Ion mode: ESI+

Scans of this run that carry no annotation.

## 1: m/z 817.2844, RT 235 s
137.0592  78; 151.0390  999; 152.0409  90; 153.0549  904; 259.0963  159
325.1046  106; 327.0872  79; 339.1207  101; 351.1224  76; 362.1152  81
497.1605  320; 498.1643  125; 499.1761  195; 539.1711  86; 662.2141  145
663.2172  169; 664.2244  67; 665.2377  132

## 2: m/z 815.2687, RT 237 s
151.0392  999; 152.0430  114; 153.0543  687; 259.1006  96; 301.1068  100
311.0916  196; 319.1013  113; 327.0849  232; 351.1229  153; 373.2749  103
413.2669  279; 429.2381  111; 497.1613  348; 498.1740  148; 595.3470  121
624.3608  140; 662.2125  175; 663.2203  99

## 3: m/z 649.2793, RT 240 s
137.0594  761; 151.0747  999; 187.0762  258; 201.0909  321; 203.1069  367
205.1212  516; 297.1120  868; 298.1160  718; 308.1049  321; 309.1118  660
310.1159  264; 321.1144  544; 323.1229  299; 335.1263  288; 336.1303  277
445.1672  375; 457.1667  617; 649.2813  627

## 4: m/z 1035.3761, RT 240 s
137.0605  170; 138.0568  79; 151.0387  999; 233.0824  151; 259.0975  142
297.1106  206; 307.0988  200; 309.1094  249; 325.1074  247; 337.1425  100
339.1277  156; 349.1004  81; 362.1082  89; 391.1166  101; 499.1721  149
526.1901  83; 537.1862  106; 1033.3594  140

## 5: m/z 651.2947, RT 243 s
135.0439  426; 137.0599  791; 151.0746  699; 165.0920  310; 175.1114  999
189.1265  405; 205.1222  629; 207.1367  350; 217.1223  250; 307.0952  267
309.1134  380; 310.1172  237; 311.1640  554; 321.1108  655; 322.1150  198
323.1277  548; 437.1927  422; 651.2982  238

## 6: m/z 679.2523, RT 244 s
137.0598  291; 151.0389  999; 152.0417  77; 189.0556  73; 265.0866  98
293.0808  369; 294.0853  88; 319.0970  257; 323.1281  147; 325.1073  574
326.1116  139; 339.1227  107; 351.1218  241; 437.1948  146; 526.1979  249
527.2021  104; 676.2279  132; 677.2372  308

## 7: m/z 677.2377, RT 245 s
137.0597  314; 151.0382  999; 265.0869  111; 293.0800  463; 294.0876  108
297.1117  131; 319.0968  192; 320.1028  91; 323.1304  119; 325.1073  516
326.1102  130; 327.1211  86; 351.1226  241; 437.1888  78; 499.1730  97
526.1997  308; 527.1987  100; 677.2357  275

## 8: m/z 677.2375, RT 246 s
137.0590  376; 151.0389  999; 191.0692  94; 265.0854  171; 293.0814  449
294.0826  110; 297.1115  113; 319.0989  189; 320.1007  96; 323.1284  149
325.1079  619; 326.1099  131; 337.1440  361; 351.1218  231; 364.1301  238
526.1973  264; 527.2054  233; 677.2387  278

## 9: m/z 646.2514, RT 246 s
137.0599  335; 175.0744  152; 187.0752  424; 201.0903  414; 297.1124  999
298.1159  155; 299.1256  138; 303.1001  127; 307.0952  77; 309.1106  100
317.1176  105; 321.1120  247; 323.1259  79; 333.1124  271; 335.1278  336
336.1300  93; 347.1277  177; 521.1952  162

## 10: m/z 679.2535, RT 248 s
137.0595  841; 151.0389  867; 153.0540  189; 159.0429  192; 293.0807  171
297.1132  266; 325.1071  238; 337.1437  237; 348.1477  210; 351.1562  726
352.1595  170; 363.1216  186; 364.1305  999; 365.1346  256; 525.1917  176
526.1975  304; 527.2051  356; 677.2382  180

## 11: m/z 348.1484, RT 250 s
137.0592  999; 138.0649  115; 145.0630  125; 145.1001  154; 147.9844  113
158.0745  128; 160.9919  328; 161.9983  104; 173.0964  633; 174.1009  120
179.0009  262; 197.0143  118; 205.1215  883; 206.1248  108; 229.0553  104
241.0843  96; 261.0926  137; 337.0765  130

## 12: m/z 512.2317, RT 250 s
137.0595  542; 173.0963  189; 205.1224  999; 206.1263  173; 252.0869  120
261.0966  242; 286.1216  134; 295.1263  330; 352.0987  126; 367.1213  341
370.1082  136; 384.0937  75; 385.1308  328; 386.1347  76; 388.1154  88
403.1453  182; 406.1319  153; 421.1533  76

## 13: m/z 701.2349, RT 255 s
135.0446  89; 137.0594  150; 147.0427  191; 151.0400  225; 151.0759  78
189.0554  116; 203.1060  75; 217.0476  87; 235.0592  71; 253.0860  72
311.1624  80; 323.0899  148; 357.2796  83; 379.1141  999; 380.1183  131
415.2849  397; 416.2834  114; 701.2315  464

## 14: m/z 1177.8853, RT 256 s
339.2686  62; 357.2792  999; 358.2824  270; 375.2896  187; 376.2930  50
785.5925  148; 786.5961  81

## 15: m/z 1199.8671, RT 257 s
415.2825  999; 416.2859  254; 417.2891  40; 433.2930  70; 807.5741  170
808.5778  94

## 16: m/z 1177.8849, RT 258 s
339.2686  61; 357.2791  999; 358.2824  254; 375.2892  160; 785.5912  91
786.5946  48

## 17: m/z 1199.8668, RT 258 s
413.2669  160; 414.2682  43; 415.2823  999; 416.2853  239; 433.2932  75
807.5718  118; 808.5765  64

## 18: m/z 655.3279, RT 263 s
121.0615  46; 133.0636  52; 137.0600  340; 151.0400  40; 151.0759  227
171.0785  54; 172.0907  47; 175.1117  271; 188.0824  105; 203.1064  999
204.1077  92; 205.1180  91; 207.1369  226; 241.0846  56; 309.1479  48
339.2487  55; 479.2393  160; 655.3288  134

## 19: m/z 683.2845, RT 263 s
137.0590  266; 151.0390  355; 151.0754  581; 189.0905  104; 203.1074  456
204.1109  87; 205.0862  115; 233.0810  856; 234.0863  130; 281.1168  76
311.1290  750; 312.1319  187; 327.1597  573; 328.1606  95; 329.1395  125
339.1233  131; 357.1335  999; 358.1340  219

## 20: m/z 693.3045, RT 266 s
137.0592  60; 151.0414  163; 152.0386  41; 339.1278  51; 365.1321  42
691.2496  76; 693.3019  999

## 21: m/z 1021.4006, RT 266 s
137.0593  249; 151.0396  999; 203.1044  100; 259.0932  129; 307.0973  85
337.1423  198; 339.1293  103; 339.1608  102; 365.1363  89; 483.1811  130
497.1600  321; 498.1611  99; 499.1745  81; 515.1693  72; 681.2357  117
869.3478  100; 1003.3946  124; 1021.3918  97

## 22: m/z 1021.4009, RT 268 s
137.0603  119; 151.0391  999; 152.0406  149; 259.0938  96; 297.1127  105
337.1468  186; 339.1236  170; 339.1623  78; 340.1252  90; 341.1771  78
359.1217  158; 483.1848  146; 497.1613  442; 498.1649  115; 499.1645  84
1003.3806  98; 1004.3851  74; 1021.4048  99

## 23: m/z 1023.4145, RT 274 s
137.0602  132; 138.0636  78; 151.0390  999; 205.1201  82; 206.1246  61
217.1232  81; 259.0959  65; 325.1100  55; 337.1401  84; 339.1263  57
359.1262  65; 363.1616  58; 483.1820  98; 484.1778  59; 497.1647  178
871.3585  58; 1005.3963  58; 1023.4094  55

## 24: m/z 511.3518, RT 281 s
108.0798  45; 168.1020  474; 169.1054  98; 203.1424  81; 219.1746  999
220.1783  153; 275.1749  133; 293.1851  217; 294.1895  55; 328.1919  63
383.2459  75; 384.2503  519; 385.2598  126; 509.3358  60

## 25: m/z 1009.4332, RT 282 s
135.0431  48; 137.0596  187; 151.0388  999; 151.0734  52; 152.0422  47
175.1153  46; 205.1227  129; 217.1225  49; 259.0957  60; 339.1573  42
347.1259  45; 349.1443  51; 377.1384  42; 483.1808  396; 484.1838  127
885.3935  41

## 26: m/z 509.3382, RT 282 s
126.0936  45; 137.0591  104; 151.0746  45; 203.1050  58; 219.1744  63
293.1857  44; 328.1906  89; 329.1950  52; 383.2463  278; 384.2532  999
385.2579  278; 386.2616  41; 507.3213  40; 509.3349  135

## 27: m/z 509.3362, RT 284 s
137.0597  53; 151.0399  64; 171.0805  42; 203.1061  50; 328.1910  111
383.2440  521; 384.2524  999; 385.2574  285; 386.2590  46; 507.3214  95
509.3366  126

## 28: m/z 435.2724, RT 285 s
215.0895  999; 216.0921  81; 217.1035  71; 255.2135  60; 435.2719  463

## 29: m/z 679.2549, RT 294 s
151.0398  438; 152.0410  73; 313.1100  58; 323.1270  55; 324.1310  56
325.1084  61; 325.1432  108; 326.1161  475; 327.1179  194; 339.1228  93
351.1213  87; 352.1322  99; 353.1361  999; 354.1408  247; 364.1233  57
459.1456  109; 526.2037  55; 679.2479  121

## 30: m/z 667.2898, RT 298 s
135.0442  522; 137.0592  400; 151.0390  260; 151.0748  999; 159.0796  563
165.0907  128; 173.0967  266; 191.1069  112; 203.1068  375; 204.1125  125
205.1202  168; 217.1226  222; 307.0966  133; 326.1144  498; 339.1230  351
341.1738  270; 622.0303  205; 667.2831  209

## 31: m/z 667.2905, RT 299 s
137.0597  999; 151.0382  256; 151.0749  341; 159.0823  118; 165.0918  385
177.0934  208; 191.1051  143; 203.1049  189; 205.1198  168; 217.1213  150
307.0975  115; 326.1150  142; 339.1234  428; 340.1251  114; 473.1599  126
622.0284  194; 665.2795  108; 667.2828  120

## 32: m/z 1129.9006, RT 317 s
323.2735  46; 341.2842  149; 359.2949  999; 360.2983  256

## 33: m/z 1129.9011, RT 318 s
323.2728  56; 341.2854  125; 359.2948  999; 360.2981  268

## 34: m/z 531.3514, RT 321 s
137.0598  29; 156.0758  32; 207.0432  23; 219.1741  194; 220.1811  27
529.2438  29; 529.3233  25; 531.3518  999

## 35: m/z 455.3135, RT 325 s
119.0843  55; 120.0789  49; 413.2351  70; 415.2509  49; 431.2520  113
449.2557  119; 455.3109  999

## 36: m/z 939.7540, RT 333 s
339.2203  231; 345.2362  93; 357.2323  309; 358.2343  84; 375.2423  98
639.4875  999; 640.4898  406; 641.4911  83

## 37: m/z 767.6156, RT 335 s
321.2409  87; 323.1987  44; 323.2562  999; 324.2614  200; 325.2365  121
326.2295  65; 345.2318  64; 467.3493  616; 468.3532  191; 471.3071  41

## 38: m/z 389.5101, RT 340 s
109.0627  80; 124.0510  59; 137.0596  999; 138.0645  66; 163.0754  177
177.0910  558; 178.0939  53; 191.1066  165; 372.2646  61

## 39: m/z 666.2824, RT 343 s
137.0599  47; 151.0403  43; 151.0748  157; 203.1068  230; 204.1103  48
321.2379  90; 327.1593  174; 328.1597  45; 339.1249  184; 340.1319  999
341.1347  316; 341.2625  42; 342.1443  49; 343.2228  119; 355.2145  43
622.0343  95; 663.4327  350; 664.4328  123

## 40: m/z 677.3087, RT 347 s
159.0414  373; 213.0869  152; 349.1403  608; 350.1445  153; 351.1562  999
352.1606  243; 677.3076  712

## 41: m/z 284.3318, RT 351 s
95.0837  31; 102.0891  30; 115.9657  95; 116.9698  31; 126.9670  31
188.8571  78; 190.8749  115; 192.8726  100; 200.8673  84; 208.8861  95
210.8828  35; 213.8881  73; 220.8699  51; 226.8874  36; 230.8698  41
233.9031  32; 240.8756  30; 284.3313  999

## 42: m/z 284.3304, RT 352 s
115.9647  42; 126.9659  48; 172.8645  50; 188.8563  42; 190.8727  107
200.8700  113; 202.8672  105; 208.8842  118; 210.8834  61; 213.8852  34
215.8859  45; 218.8737  61; 220.8710  42; 228.8653  78; 228.8955  70
230.8720  34; 233.8990  46; 284.3316  999

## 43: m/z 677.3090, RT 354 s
159.0421  32; 189.1666  26; 351.1577  82; 352.1588  42; 493.1746  25
495.2867  27; 513.2946  36; 515.2833  26; 540.2503  33; 541.2531  28
554.3182  58; 555.3201  24; 675.2937  31; 677.3108  999

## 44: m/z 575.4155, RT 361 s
159.1181  56; 161.1288  26; 276.0637  35; 395.3674  125; 396.3773  25
413.3759  123; 573.3763  35; 575.4142  999

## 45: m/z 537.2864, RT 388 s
164.0095  67; 337.1601  43; 437.2691  95; 497.2777  122; 508.2436  40
509.2894  392; 510.2929  157; 511.3007  64; 522.2634  124; 537.2871  999

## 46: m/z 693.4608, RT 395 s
170.9946  101; 199.0263  175; 225.0416  233; 227.0392  178; 239.0569  112
245.0339  105; 335.1652  345; 336.1675  128; 337.1698  999; 338.1725  409
339.1645  364; 340.1660  117; 355.1922  346; 356.1952  135; 411.2134  200
413.2197  154; 414.2205  107; 622.0291  216

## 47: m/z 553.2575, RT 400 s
142.9401  41; 419.1847  54; 550.6279  391; 551.6308  203; 553.2547  999

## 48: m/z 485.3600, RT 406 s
313.2672  48; 485.3574  999

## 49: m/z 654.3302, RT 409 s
203.1077  59; 337.0238  75; 357.2758  42; 391.1705  73; 393.0893  126
394.0898  50; 525.1793  209; 526.1790  99; 581.2432  999; 582.2454  305
583.2482  55; 637.3048  461; 638.3050  203; 639.3149  67

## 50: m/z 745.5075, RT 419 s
355.2625  55; 357.2830  66; 713.4188  37; 745.5071  999

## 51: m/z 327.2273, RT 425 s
83.0854  88; 93.0687  82; 111.0813  77; 140.1147  48; 149.1343  99
150.1317  49; 151.0742  83; 153.1266  63; 217.8906  50; 267.1134  48
284.2961  161; 327.2265  999

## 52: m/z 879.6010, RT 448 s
877.5982  50; 879.6004  999

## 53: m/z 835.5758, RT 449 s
503.1904  14; 835.5761  999

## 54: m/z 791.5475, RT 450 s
311.2945  16; 791.5502  999

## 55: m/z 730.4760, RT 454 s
133.0892  22; 195.0011  19; 337.2497  17; 414.3059  33; 686.4393  161
687.4435  46; 730.4775  999

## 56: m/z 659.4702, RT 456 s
439.2025  72; 495.2677  298; 496.2741  71; 551.3307  190; 552.3326  55
607.3887  119; 608.3896  26; 659.4708  999

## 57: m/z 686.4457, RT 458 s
89.0597  10; 166.0897  16; 317.2122  11; 329.2425  53; 330.2462  11
353.2868  10; 365.1939  8; 683.5231  14; 686.4437  999

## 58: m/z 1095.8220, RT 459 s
811.5489  999; 812.5515  507; 813.5550  141

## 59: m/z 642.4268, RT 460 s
123.0419  8; 177.1141  14; 283.2666  7; 284.2641  11; 311.2925  12
312.3050  8; 333.1835  6; 357.2838  14; 639.4045  9; 639.4635  7
642.4255  999

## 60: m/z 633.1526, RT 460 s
89.0599  20; 223.0609  33; 224.0643  22; 225.0663  27; 281.0461  23
282.0502  24; 283.2675  23; 285.0101  18; 329.2461  32; 333.1235  23
355.0758  48; 356.0715  57; 357.0710  69; 377.2277  18; 631.4785  26
633.1522  999

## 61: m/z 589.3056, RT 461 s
299.1416  69; 300.1492  45; 301.1571  999; 302.1596  205; 309.3281  49
310.3112  253; 327.3360  59; 352.2544  51; 558.0165  117; 587.5497  64

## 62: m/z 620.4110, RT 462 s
289.9424  64; 311.9471  46; 329.9586  46; 331.9553  100; 333.9512  48
351.9590  90; 353.9565  56; 393.9716  204; 413.9763  151; 415.9735  150
455.9878  182; 457.9815  46; 475.9933  188; 477.9888  382; 540.0059  999
541.0100  109; 558.0171  302; 620.4095  356

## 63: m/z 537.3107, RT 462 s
162.9088  39; 195.0030  41; 256.2631  45; 282.2805  125; 283.2763  36
299.3108  55; 311.2908  34; 346.7873  40; 535.2798  53; 535.3474  34
537.3110  999

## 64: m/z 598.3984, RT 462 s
89.0605  12; 133.0856  8; 144.0770  6; 177.1139  10; 210.1174  6
310.3117  11; 316.1979  8; 318.2132  7; 595.4410  21; 596.3369  8
596.4310  19; 596.5934  10; 598.3965  999

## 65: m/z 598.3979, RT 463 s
89.0617  10; 122.0648  9; 133.0865  9; 237.1073  8; 292.3002  11
311.3147  13; 312.3114  9; 316.2006  26; 318.2180  13; 595.3539  10
595.4364  30; 596.4434  16; 598.3987  999

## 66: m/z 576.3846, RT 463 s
89.0580  9; 93.0696  8; 95.0862  8; 109.1022  7; 131.0855  7
135.1167  15; 159.1137  7; 175.1494  11; 184.8860  8; 217.0818  8
279.2295  10; 285.2195  7; 389.3413  7; 461.3642  9; 537.3172  13
557.4551  23; 573.4144  8; 576.3837  999

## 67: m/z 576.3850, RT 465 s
93.0709  15; 95.0851  31; 121.1006  35; 133.1007  20; 135.1136  15
144.0766  24; 171.1058  16; 175.0755  43; 191.1430  16; 217.0896  28
291.0922  16; 461.3626  28; 482.3794  21; 483.3801  17; 557.4471  32
569.3175  17; 573.4435  18; 576.3839  999

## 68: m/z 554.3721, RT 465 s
89.0597  15; 142.9364  14; 144.0761  12; 198.9711  11; 217.0868  11
247.0968  9; 377.2164  8; 550.6341  20; 551.6327  185; 552.6352  52
554.3716  999

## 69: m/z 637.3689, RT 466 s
104.9914  51; 132.9851  40; 161.1303  29; 221.0045  58; 261.1858  30
283.2711  29; 311.2967  57; 357.2760  48; 358.2838  35; 554.3679  27
555.3770  28; 634.1536  85; 634.3581  25; 634.4468  36; 635.1509  117
635.4250  32; 635.4650  28; 637.3687  999

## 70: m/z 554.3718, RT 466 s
117.0703  21; 184.8905  33; 217.0879  36; 463.2219  27; 550.6246  26
551.6323  511; 552.6360  133; 554.3713  999

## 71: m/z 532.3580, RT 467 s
133.0862  25; 195.0035  45; 281.2948  14; 282.2806  27; 339.2949  17
532.3574  999

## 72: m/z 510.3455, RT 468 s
98.9870  32; 121.1000  26; 133.0862  23; 149.1317  17; 184.8918  19
194.9999  26; 313.2730  25; 339.2893  92; 340.2946  26; 507.2585  28
508.2437  26; 510.3441  999

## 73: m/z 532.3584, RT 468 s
195.0032  113; 281.2960  86; 282.2816  254; 339.2895  110; 532.3597  999

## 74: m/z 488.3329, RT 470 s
95.0857  53; 313.2734  120; 314.2838  43; 488.3305  999
